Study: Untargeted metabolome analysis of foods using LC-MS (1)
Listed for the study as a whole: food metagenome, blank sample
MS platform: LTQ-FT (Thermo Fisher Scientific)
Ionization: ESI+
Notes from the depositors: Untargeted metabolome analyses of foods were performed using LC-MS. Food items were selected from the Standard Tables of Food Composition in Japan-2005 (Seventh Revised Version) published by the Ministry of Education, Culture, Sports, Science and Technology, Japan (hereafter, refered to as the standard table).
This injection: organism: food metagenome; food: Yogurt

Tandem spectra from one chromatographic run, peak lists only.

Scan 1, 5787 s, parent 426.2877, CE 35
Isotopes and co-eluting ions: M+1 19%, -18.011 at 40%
peak(408.1729, 100); peak(350.0916, 15); peak(352.3048, 14); peak(248.0281, 11); peak(391.2061, 10)
peak(357.0162, 9); peak(269.0070, 9); peak(361.1425, 9); peak(339.1918, 8); peak(202.1549, 6)
peak(366.3846, 6); peak(409.4881, 6); peak(201.0304, 6); peak(305.0033, 4); peak(171.0806, 4)
peak(179.0823, 4); peak(156.8001, 4); peak(372.2596, 4)

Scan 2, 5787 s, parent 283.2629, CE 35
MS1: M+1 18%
peak(265.2952, 100); peak(247.1566, 75); peak(225.1903, 27); peak(239.1661, 18); peak(109.1238, 10)
peak(121.0949, 8); peak(134.9834, 7); peak(110.9550, 7); peak(92.8644, 6); peak(164.9190, 6)
peak(224.1390, 6); peak(191.2316, 4); peak(153.1432, 4); peak(213.2161, 4); peak(231.0467, 4)
peak(124.0033, 4); peak(80.9360, 3); peak(183.0837, 3)

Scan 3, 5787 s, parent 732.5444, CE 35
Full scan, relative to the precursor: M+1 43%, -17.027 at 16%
peak(715.2696, 100); peak(499.2722, 41); peak(439.8389, 18); peak(517.2304, 17); peak(395.1837, 16)
peak(459.4034, 14); peak(611.3452, 14); peak(644.5156, 14); peak(575.4449, 13); peak(441.4826, 13)
peak(523.1265, 13); peak(599.3578, 10); peak(680.7740, 7); peak(697.3890, 7); peak(557.0112, 7)
peak(704.2740, 7); peak(233.0588, 7); peak(325.0683, 6)

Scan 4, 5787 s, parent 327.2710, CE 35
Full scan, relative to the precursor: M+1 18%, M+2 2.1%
peak(310.1661, 100); peak(250.2556, 8); peak(279.2798, 5); peak(282.1537, 3); peak(297.0599, 3)
peak(142.9849, 3); peak(227.9604, 3); peak(311.3245, 2); peak(129.9061, 2); peak(292.2648, 2)
peak(227.0015, 2); peak(184.1306, 1); peak(254.3092, 1); peak(242.2338, 1); peak(198.1488, 1)
peak(213.1315, 1); peak(156.9851, 1); peak(126.1294, 1)

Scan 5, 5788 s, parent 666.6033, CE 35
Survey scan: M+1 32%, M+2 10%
peak(630.7133, 100); peak(620.1932, 55); peak(648.3499, 44); peak(307.2460, 43); peak(554.6212, 37)
peak(572.0455, 37); peak(649.7710, 35); peak(298.0231, 31); peak(617.6808, 29); peak(610.7291, 24)
peak(604.7552, 20); peak(458.9637, 17); peak(648.9678, 13); peak(389.2452, 12); peak(639.2802, 10)
peak(635.5450, 10)

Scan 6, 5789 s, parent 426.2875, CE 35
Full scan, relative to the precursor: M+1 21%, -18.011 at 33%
peak(407.7971, 100); peak(270.1460, 26); peak(385.1363, 12); peak(281.2193, 11); peak(227.8985, 11)
peak(280.2140, 11); peak(353.0072, 10); peak(366.3813, 9); peak(376.0471, 9); peak(409.4031, 9)
peak(251.2090, 8); peak(339.2130, 8); peak(304.1176, 6); peak(225.1863, 6); peak(394.9597, 5)
peak(328.0578, 5); peak(402.9162, 4); peak(373.9161, 3)

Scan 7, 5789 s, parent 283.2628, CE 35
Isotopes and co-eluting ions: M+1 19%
peak(265.2779, 100); peak(247.1820, 49); peak(149.0829, 13); peak(225.2003, 12); peak(95.0026, 10)
peak(135.1200, 10); peak(163.1828, 8); peak(239.1584, 7); peak(108.9599, 6); peak(121.0397, 6)
peak(97.1131, 5); peak(165.0352, 5); peak(191.1340, 5); peak(100.8538, 5); peak(177.2026, 4)
peak(151.0271, 4); peak(136.9298, 4); peak(155.0438, 4)

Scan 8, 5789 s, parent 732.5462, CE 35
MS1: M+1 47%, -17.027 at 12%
peak(715.4148, 100); peak(714.6506, 80); peak(696.4572, 53); peak(499.3047, 51); peak(713.7280, 44)
peak(517.6010, 30); peak(413.0589, 28); peak(461.3087, 27); peak(716.4700, 15); peak(373.3103, 15)
peak(646.8146, 15); peak(683.3318, 15); peak(645.4896, 11); peak(283.1517, 10); peak(264.9771, 9)
peak(651.8600, 9); peak(234.9331, 8); peak(611.1688, 8)

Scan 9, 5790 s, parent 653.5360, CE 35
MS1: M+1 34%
peak(635.6303, 100); peak(604.4772, 22); peak(265.0934, 14); peak(471.4129, 14); peak(403.4113, 12)
peak(617.1589, 10); peak(553.6060, 10); peak(634.8519, 10); peak(333.2875, 9); peak(401.3565, 9)
peak(476.1229, 8); peak(436.9484, 8); peak(599.7611, 7); peak(597.6534, 7); peak(425.4890, 7)
peak(447.5251, 6); peak(405.1643, 6); peak(593.4106, 5)

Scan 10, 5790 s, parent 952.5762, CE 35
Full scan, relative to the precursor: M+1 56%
peak(937.4827, 100); peak(833.5963, 63); peak(832.4989, 26); peak(942.5141, 25); peak(329.2887, 20)
peak(420.6944, 16); peak(479.2018, 14); peak(728.6958, 14); peak(311.3208, 12); peak(313.1508, 11)
peak(698.9172, 9); peak(478.0449, 7); peak(831.6713, 7); peak(830.6145, 7); peak(426.3504, 7)
peak(916.6569, 5); peak(486.2878, 4); peak(415.3416, 4)

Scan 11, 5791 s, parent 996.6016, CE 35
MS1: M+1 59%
peak(979.3364, 100); peak(875.2728, 60); peak(477.2792, 19); peak(353.1071, 14); peak(329.1878, 13)
peak(379.4266, 11); peak(521.2305, 11); peak(485.2546, 10); peak(611.2403, 8); peak(723.2900, 8)
peak(787.2400, 7); peak(308.9859, 7); peak(357.1248, 7); peak(315.2414, 6); peak(523.2595, 6)
peak(697.4718, 5); peak(811.3314, 5); peak(742.2569, 5)

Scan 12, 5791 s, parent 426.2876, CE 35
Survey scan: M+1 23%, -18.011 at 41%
peak(408.1212, 100); peak(395.2596, 17); peak(366.3980, 12); peak(396.8252, 11); peak(138.9020, 11)
peak(349.1931, 10); peak(187.1863, 9); peak(380.1434, 9); peak(332.1526, 8); peak(280.7324, 8)
peak(292.3530, 7); peak(372.8271, 7); peak(408.7739, 6); peak(328.2192, 6); peak(367.3439, 5)
peak(147.0346, 5); peak(385.0284, 5); peak(248.9424, 5)

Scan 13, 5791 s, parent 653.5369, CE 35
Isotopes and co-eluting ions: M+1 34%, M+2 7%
peak(635.5801, 100); peak(443.3951, 13); peak(383.4012, 11); peak(401.1672, 9); peak(621.5928, 8)
peak(608.5202, 7); peak(599.7686, 6); peak(319.2682, 4); peak(387.6676, 3); peak(352.2017, 3)
peak(435.2282, 3); peak(322.8189, 3); peak(403.2473, 3); peak(385.2037, 3); peak(228.9286, 3)
peak(399.3657, 3); peak(331.2675, 2); peak(618.5210, 2)

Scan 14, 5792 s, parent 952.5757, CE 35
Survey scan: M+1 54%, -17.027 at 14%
peak(937.3392, 100); peak(935.3122, 32); peak(833.2211, 31); peak(478.2548, 28); peak(744.4659, 24)
peak(892.2902, 23); peak(832.3981, 20); peak(919.2279, 15); peak(742.9746, 14); peak(681.9144, 14)
peak(656.8159, 14); peak(445.3325, 13); peak(601.2344, 13); peak(445.9933, 12); peak(330.1311, 11)
peak(420.1407, 10); peak(525.2643, 10); peak(479.2577, 9)

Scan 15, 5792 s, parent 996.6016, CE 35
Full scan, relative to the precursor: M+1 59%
peak(981.3800, 100); peak(980.1720, 65); peak(918.1592, 26); peak(478.2676, 25); peak(477.1837, 19)
peak(433.4735, 17); peak(698.1268, 13); peak(743.1523, 13); peak(403.0578, 12); peak(419.3539, 11)
peak(442.4771, 11); peak(458.4185, 10); peak(313.0309, 8); peak(638.1466, 7); peak(430.9662, 7)
peak(876.3329, 7); peak(418.1682, 7); peak(550.2395, 5)

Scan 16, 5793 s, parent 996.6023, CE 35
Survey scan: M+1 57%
peak(979.3911, 100); peak(875.4178, 37); peak(477.2453, 11); peak(329.1295, 9); peak(523.1619, 9)
peak(771.2565, 7); peak(311.3049, 6); peak(359.2988, 6); peak(637.1418, 5); peak(479.0790, 5)
peak(485.1459, 5); peak(353.2906, 5); peak(831.1219, 5); peak(935.2600, 3); peak(315.0825, 3)
peak(471.7038, 3); peak(441.3156, 3); peak(952.0569, 3)

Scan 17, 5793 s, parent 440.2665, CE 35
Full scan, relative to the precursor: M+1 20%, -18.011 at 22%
peak(422.2163, 100); peak(353.3732, 35); peak(423.2754, 18); peak(316.2411, 17); peak(389.1881, 15)
peak(403.7524, 13); peak(345.7249, 13); peak(335.3203, 11); peak(170.9100, 11); peak(413.3582, 10)
peak(181.2210, 10); peak(409.1461, 9); peak(277.0140, 9); peak(398.2282, 9); peak(176.0790, 8)
peak(281.1188, 8); peak(176.8732, 7); peak(351.4067, 7)

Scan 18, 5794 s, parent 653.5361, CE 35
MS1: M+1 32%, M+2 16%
peak(635.6741, 100); peak(401.2298, 21); peak(439.4456, 18); peak(445.4935, 14); peak(407.0585, 14)
peak(617.8044, 10); peak(512.7714, 10); peak(319.0625, 9); peak(404.7509, 7); peak(532.1533, 6)
peak(553.5880, 6); peak(530.2955, 5); peak(403.3681, 4)

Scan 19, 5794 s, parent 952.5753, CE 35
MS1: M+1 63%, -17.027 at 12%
peak(937.3036, 100); peak(936.2717, 37); peak(833.2861, 31); peak(832.0428, 22); peak(804.8727, 21)
peak(728.5567, 16); peak(699.9612, 13); peak(743.3792, 9); peak(478.0875, 7); peak(479.2213, 7)
peak(488.9871, 5); peak(908.0377, 5); peak(330.0956, 5); peak(548.8929, 4); peak(508.5832, 4)
peak(436.0182, 4); peak(815.2520, 4); peak(440.9734, 4)

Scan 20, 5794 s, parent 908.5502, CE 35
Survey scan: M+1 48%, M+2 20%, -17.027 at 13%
peak(891.2396, 100); peak(787.3275, 35); peak(477.1486, 10); peak(329.2335, 8); peak(743.2195, 7)
peak(699.3872, 6); peak(655.6118, 6); peak(300.7512, 4); peak(683.3058, 4); peak(373.4530, 4)
peak(567.3564, 4); peak(564.9578, 4); peak(832.4188, 4); peak(873.3918, 3); peak(353.2530, 3)
peak(431.2765, 3); peak(585.2521, 3); peak(671.4082, 3)

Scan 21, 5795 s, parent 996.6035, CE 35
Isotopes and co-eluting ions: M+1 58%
peak(979.3453, 100); peak(875.3008, 43); peak(329.1478, 8); peak(977.9797, 8); peak(847.2002, 7)
peak(935.3019, 7); peak(309.0490, 7); peak(477.2142, 6); peak(567.4543, 5); peak(771.3087, 5)
peak(652.8679, 5); peak(373.3439, 5); peak(397.2540, 4); peak(551.1903, 4); peak(831.4150, 4)
peak(485.2192, 4); peak(891.3878, 3); peak(326.9323, 3)

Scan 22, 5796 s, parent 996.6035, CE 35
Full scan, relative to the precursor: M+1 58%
peak(980.4084, 100); peak(979.3552, 90); peak(875.4391, 42); peak(876.3662, 29); peak(477.3260, 27)
peak(329.2566, 21); peak(743.4329, 14); peak(697.1750, 9); peak(565.1441, 9); peak(566.7018, 9)
peak(832.3965, 8); peak(374.1433, 7); peak(772.4065, 7); peak(653.3593, 7); peak(744.1368, 6)
peak(777.8354, 6); peak(656.3860, 5); peak(610.0780, 5)

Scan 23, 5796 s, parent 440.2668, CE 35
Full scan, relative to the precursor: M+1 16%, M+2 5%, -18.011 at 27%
peak(422.2473, 100); peak(421.5151, 49); peak(423.3445, 38); peak(404.4964, 26); peak(386.2805, 17)
peak(161.1249, 15); peak(328.7390, 13); peak(408.8964, 12); peak(174.9834, 9); peak(398.2357, 9)
peak(197.0403, 9); peak(387.1790, 8); peak(223.2612, 8); peak(252.7924, 8); peak(211.0623, 8)
peak(412.9797, 7); peak(145.0276, 6); peak(356.3820, 6)

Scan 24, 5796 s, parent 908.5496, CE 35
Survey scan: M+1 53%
peak(891.4181, 100); peak(787.5018, 21); peak(477.1306, 16); peak(890.6187, 12); peak(683.1931, 7)
peak(329.3322, 6); peak(397.1131, 4); peak(801.9307, 4); peak(697.6282, 4); peak(743.0916, 3)
peak(265.2668, 3); peak(311.0840, 3); peak(715.4053, 3); peak(769.4164, 2); peak(359.0474, 2)
peak(485.4316, 2); peak(664.9256, 2); peak(481.7071, 2)

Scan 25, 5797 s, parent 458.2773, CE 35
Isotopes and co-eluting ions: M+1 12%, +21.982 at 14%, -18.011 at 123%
peak(441.3399, 100); peak(440.0889, 21); peak(426.7438, 4); peak(423.3733, 3); peak(324.9999, 3)
peak(427.3924, 3); peak(207.1521, 2); peak(297.2448, 2); peak(349.2102, 2); peak(449.4887, 2)
peak(296.1745, 2); peak(413.3727, 2); peak(404.0022, 2); peak(315.2460, 2); peak(408.9834, 2)
peak(197.0617, 2); peak(395.1759, 2); peak(389.0326, 1)

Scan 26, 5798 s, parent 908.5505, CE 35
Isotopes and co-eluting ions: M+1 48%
peak(891.3408, 100); peak(787.2664, 43); peak(329.2919, 9); peak(477.2260, 6); peak(653.2073, 5)
peak(313.3365, 4); peak(702.9932, 3); peak(353.3159, 3); peak(847.5604, 3); peak(567.3084, 3)
peak(479.4497, 3); peak(459.1711, 2); peak(356.8549, 2); peak(326.1952, 2); peak(699.4792, 2)
peak(462.7648, 2); peak(523.3542, 2); peak(683.2657, 2)

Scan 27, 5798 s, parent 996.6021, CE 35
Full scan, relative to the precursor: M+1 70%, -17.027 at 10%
peak(980.3859, 100); peak(979.1926, 91); peak(875.3920, 36); peak(876.3093, 32); peak(329.1982, 15)
peak(477.3392, 11); peak(464.4135, 10); peak(373.1256, 10); peak(478.5296, 9); peak(353.2731, 9)
peak(809.2303, 9); peak(665.3596, 8); peak(829.3881, 8); peak(374.4118, 7); peak(357.0723, 7)
peak(329.9919, 6); peak(486.9862, 6); peak(771.3605, 6)

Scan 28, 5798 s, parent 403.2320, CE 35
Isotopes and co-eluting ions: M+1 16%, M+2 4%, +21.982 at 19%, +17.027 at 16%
peak(328.9675, 100); peak(272.9244, 15); peak(361.0262, 12); peak(152.9663, 9); peak(385.3322, 5)
peak(268.7322, 3); peak(375.2342, 2); peak(212.7968, 2); peak(151.1192, 2); peak(155.0387, 2)
peak(135.0547, 2); peak(136.9478, 1); peak(361.8181, 1)

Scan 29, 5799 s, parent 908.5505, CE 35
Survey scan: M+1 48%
peak(892.3995, 100); peak(788.4031, 69); peak(891.4220, 61); peak(787.2875, 31); peak(848.2922, 10)
peak(477.3590, 7); peak(330.1400, 7); peak(329.3140, 7); peak(353.2039, 6); peak(594.2483, 5)
peak(700.3076, 5); peak(478.3361, 5); peak(311.1714, 5); peak(567.9753, 5); peak(873.5292, 5)
peak(628.7943, 4); peak(373.3217, 4); peak(397.0717, 4)

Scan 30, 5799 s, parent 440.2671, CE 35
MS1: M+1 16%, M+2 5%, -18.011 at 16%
peak(421.6704, 100); peak(386.8169, 77); peak(422.4647, 64); peak(353.3485, 56); peak(405.1806, 44)
peak(338.3747, 26); peak(319.3458, 25); peak(143.0580, 19); peak(346.2150, 18); peak(378.3801, 17)
peak(174.9661, 17); peak(283.3201, 16); peak(131.1731, 15); peak(297.3636, 15); peak(356.6523, 14)
peak(384.2993, 14); peak(370.1383, 13); peak(259.0811, 12)
